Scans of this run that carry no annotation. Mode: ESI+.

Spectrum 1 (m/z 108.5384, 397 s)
98.513  100; 97.515  60; 98.461  47; 86.007  43; 97.534  41; 102.096  26

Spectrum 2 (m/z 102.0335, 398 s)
88.024  100; 99.531  75; 97.028  49; 90.526  37

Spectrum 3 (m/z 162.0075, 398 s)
144.006  100

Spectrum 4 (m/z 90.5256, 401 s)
88.024  100; 79.017  44

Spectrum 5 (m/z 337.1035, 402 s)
337.102  100; 194.978  32; 176.932  30; 151.095  29; 319.279  27; 321.125  27; 208.886  26; 335.252  26; 292.806  14; 292.734  12; 292.911  12

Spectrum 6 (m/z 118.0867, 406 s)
118.087  100; 118.108  31

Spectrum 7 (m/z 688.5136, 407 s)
688.520  100; 177.109  26; 671.487  17; 589.751  17; 301.278  17; 133.084  16; 430.852  16; 221.149  15; 90.064  14; 622.837  13; 237.137  12; 258.244  12; 297.231  12; 438.773  11; 583.741  11; 373.869  10; 231.054  10; 305.934  10; 452.842  10; 572.756  10; 288.926  10; 229.088  9; 327.210  9; 509.215  9; 596.757  9; 669.117  9; 266.896  9; 513.004  8

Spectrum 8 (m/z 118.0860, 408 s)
118.087  100; 99.944  16

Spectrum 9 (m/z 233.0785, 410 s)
233.077  100; 189.124  29; 217.140  20; 203.939  14

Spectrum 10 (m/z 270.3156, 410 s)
270.318  100; 97.101  36; 132.989  32; 250.939  30; 81.067  26; 254.250  26; 177.056  23; 230.139  20; 255.237  17

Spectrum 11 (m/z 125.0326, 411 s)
124.089  100; 125.007  52; 125.029  47; 125.082  39

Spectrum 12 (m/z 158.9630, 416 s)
125.093  100; 90.976  75

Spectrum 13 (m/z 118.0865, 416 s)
118.086  100; 99.946  20

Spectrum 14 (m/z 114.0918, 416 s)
114.091  100; 114.115  2

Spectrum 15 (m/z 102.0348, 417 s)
88.025  100; 97.029  58; 90.525  45; 99.530  35; 90.383  28

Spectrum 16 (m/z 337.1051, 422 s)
137.120  100; 135.003  94; 218.931  92; 258.859  76; 271.912  76; 151.091  73; 249.908  57; 315.914  51; 297.016  38

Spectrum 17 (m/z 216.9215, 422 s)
80.948  100; 151.935  99

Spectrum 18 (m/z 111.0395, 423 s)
88.023  100; 96.013  78; 99.015  69; 105.013  67; 97.028  62; 101.013  57; 87.008  53; 111.040  53; 74.972  45

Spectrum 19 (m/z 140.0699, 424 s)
140.071  100; 120.980  37; 121.069  37

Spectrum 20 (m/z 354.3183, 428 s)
216.922  100; 157.012  70; 208.134  58; 227.125  51; 121.073  48; 339.232  41; 277.897  36; 288.917  32; 258.894  31; 331.312  30; 213.143  21; 332.297  18; 312.886  12

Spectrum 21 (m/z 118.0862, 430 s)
118.087  100; 114.821  12

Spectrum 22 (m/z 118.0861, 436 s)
118.088  100; 87.067  3

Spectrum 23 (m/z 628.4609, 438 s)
371.153  100; 284.173  88; 628.466  75; 297.009  73; 432.918  68; 482.752  58; 505.316  58; 584.852  58; 531.980  54; 480.758  51; 288.917  49; 451.022  49; 378.326  42; 422.933  32; 561.796  24

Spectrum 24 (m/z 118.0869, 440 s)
118.087  100; 116.968  30; 118.352  5

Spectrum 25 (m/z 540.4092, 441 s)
540.407  100; 527.980  38; 327.214  32; 276.957  30; 355.196  29; 201.006  27; 206.897  27; 538.017  24; 495.373  23; 184.889  22; 288.924  22; 496.374  22; 200.953  21; 405.824  21; 224.925  18; 507.472  18; 117.094  17; 524.915  16; 397.030  10; 402.894  9; 491.263  9; 538.354  8; 365.175  3

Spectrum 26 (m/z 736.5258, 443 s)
736.520  100; 230.939  72; 620.643  70; 732.579  67; 334.017  60; 358.976  57; 176.024  51; 646.678  51; 434.056  50; 337.262  48; 692.877  45; 468.141  44; 716.545  44; 733.578  44; 524.856  41; 530.862  39; 635.053  36; 244.843  34; 669.098  34; 732.625  34; 591.274  31; 239.125  28; 499.186  26; 409.176  24; 675.846  24

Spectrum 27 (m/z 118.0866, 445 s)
118.088  100

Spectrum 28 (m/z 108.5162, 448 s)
88.525  100; 98.014  71; 98.517  63; 90.947  39

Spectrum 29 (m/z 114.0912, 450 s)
114.093  100

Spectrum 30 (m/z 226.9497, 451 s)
90.976  100; 168.961  91; 168.040  59; 97.991  53; 158.966  43; 222.763  28

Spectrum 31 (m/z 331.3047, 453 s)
331.306  100; 225.235  50; 159.119  37; 140.069  36; 167.114  31; 131.091  30; 207.132  30; 307.177  29; 127.147  28; 315.119  28; 329.188  28; 149.060  26; 293.276  26; 104.971  21; 147.083  17; 150.178  4

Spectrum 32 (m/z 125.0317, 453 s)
124.086  100; 123.969  40; 125.067  40; 125.085  35

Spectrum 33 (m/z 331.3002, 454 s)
149.096  100; 149.060  57; 169.039  41; 124.086  41; 313.290  36; 329.220  23; 80.946  14

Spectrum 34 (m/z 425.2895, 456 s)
425.287  100; 187.085  22; 168.037  21; 80.948  19; 137.924  19; 127.116  18; 285.810  17; 242.930  15; 394.732  15; 406.870  15; 408.331  15; 158.964  15; 381.332  14; 410.810  14; 223.992  13; 422.896  13; 395.230  11; 184.886  10; 377.217  9; 197.052  5; 145.048  4

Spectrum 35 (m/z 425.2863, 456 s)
425.288  100; 236.825  7; 114.090  5; 107.963  5; 288.830  5; 173.140  4; 171.103  4; 408.862  4; 288.911  3; 188.925  3; 315.003  3; 250.924  3; 296.865  3; 369.202  3; 405.225  3; 90.974  3; 203.018  3; 298.851  3; 251.867  3; 321.800  3; 279.118  2; 178.934  2; 406.302  1; 378.315  1

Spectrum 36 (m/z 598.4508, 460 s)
598.453  100; 281.898  57; 89.059  54; 367.756  50; 184.886  43; 530.871  43; 510.396  40; 177.106  38; 298.923  37; 331.941  37; 438.853  35; 582.464  35; 315.289  34; 381.247  34; 535.940  34; 260.896  33; 268.093  32; 299.198  31; 375.867  30; 339.184  29; 324.780  28; 403.325  28; 399.267  27; 513.752  27; 533.715  27; 579.317  26; 399.232  25; 524.778  25

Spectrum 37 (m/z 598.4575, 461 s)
271.270  100; 300.820  78; 177.114  75; 187.136  74; 290.836  74; 462.783  71; 399.228  68; 545.824  68; 404.924  67; 192.910  65; 582.460  65; 133.084  64; 461.805  64; 598.455  59; 345.903  58; 182.096  51; 510.415  51; 354.893  49; 581.750  49; 140.064  48; 250.801  48; 400.826  43; 581.458  43; 526.707  38; 374.023  28; 595.583  28; 475.243  25

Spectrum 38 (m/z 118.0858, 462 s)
118.087  100; 116.446  20

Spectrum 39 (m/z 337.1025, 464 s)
337.099  100; 200.885  44; 335.215  30; 93.069  26; 140.069  26; 302.809  25; 335.282  20; 190.900  19; 243.157  9

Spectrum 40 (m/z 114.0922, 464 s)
114.091  100; 113.060  30; 114.119  11

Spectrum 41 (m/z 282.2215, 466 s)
282.223  100; 210.118  10; 239.008  9; 211.127  8; 134.092  8; 195.173  7; 201.071  7; 221.912  6; 232.862  6; 216.938  6; 149.996  4; 219.034  3

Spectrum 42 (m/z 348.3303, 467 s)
184.889  100; 300.903  56; 334.166  53; 333.290  50; 135.003  48; 238.898  48; 89.061  47; 193.090  36; 108.044  25; 98.057  10; 254.143  5

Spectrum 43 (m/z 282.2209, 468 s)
282.222  100; 211.141  10; 194.992  10; 210.121  8; 135.112  8; 134.095  7; 211.119  6; 242.243  6; 170.098  5; 210.920  4; 157.114  2; 254.169  1

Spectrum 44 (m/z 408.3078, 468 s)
250.181  100; 236.161  87; 221.176  77; 107.974  45; 193.142  41; 314.763  41; 251.182  39; 266.181  36; 316.168  36; 222.176  35; 245.129  35; 187.003  34; 146.939  33; 236.131  32; 143.106  32; 107.021  31; 178.116  31; 390.938  30; 150.091  29; 180.095  27; 258.242  27; 408.312  26; 122.059  24; 371.858  24; 248.164  23; 237.177  21; 220.168  20; 313.206  20

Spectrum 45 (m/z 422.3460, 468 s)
195.119  100; 405.296  42; 140.067  39; 180.079  38; 216.921  37; 223.127  37; 173.022  35; 315.289  33; 80.948  33; 107.071  32; 375.355  32; 377.325  31; 250.210  30; 300.800  30; 158.959  29; 162.903  28; 202.891  27; 294.107  27; 133.093  26; 405.325  26; 355.159  25; 406.322  25; 372.897  24; 252.890  22; 220.930  22; 242.872  22; 252.129  20; 389.764  18

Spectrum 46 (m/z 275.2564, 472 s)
257.243  100; 275.255  68; 95.088  32; 258.250  29; 257.045  23; 85.064  22; 229.217  22; 135.116  20; 258.283  19; 253.855  17; 135.084  17; 233.141  16; 201.181  13; 140.064  12; 116.877  10; 187.112  8

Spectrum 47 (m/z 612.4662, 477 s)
612.469  100; 162.910  37; 566.791  36; 358.320  35; 111.115  33; 342.837  32; 133.085  30; 177.109  30; 221.136  29; 216.915  29; 453.219  29; 595.466  26; 257.249  26; 479.111  24; 496.759  24; 491.752  23; 207.111  23; 413.853  23; 444.790  21; 207.014  21; 382.770  21; 439.769  19; 267.088  18; 579.034  18; 608.062  18; 338.120  18; 574.666  18; 195.125  15

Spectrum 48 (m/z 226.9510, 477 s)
116.970  100; 179.978  79; 169.085  59; 143.963  50; 168.037  50; 90.975  49; 209.150  45; 132.973  40; 158.964  38; 193.172  38; 107.963  10

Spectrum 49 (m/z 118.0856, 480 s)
118.088  100; 107.023  43

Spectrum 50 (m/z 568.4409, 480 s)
568.444  100; 523.428  28; 216.049  27; 437.276  26; 384.865  26; 233.913  24; 392.882  23; 133.090  21; 363.935  21; 520.067  21; 538.013  20; 98.918  17; 311.260  17; 489.032  17; 216.930  16; 300.813  16; 382.766  16; 524.424  15; 530.166  14; 358.901  12; 264.269  11; 232.980  8; 140.067  8; 193.919  5; 110.032  3

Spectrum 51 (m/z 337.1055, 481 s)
337.105  100; 200.950  45; 294.926  45; 219.867  40; 184.883  38; 283.252  33; 208.169  28; 302.806  27

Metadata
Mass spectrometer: maXis
Run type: blank
Method: C18 positive ESI, maXis Q-TOF
Study: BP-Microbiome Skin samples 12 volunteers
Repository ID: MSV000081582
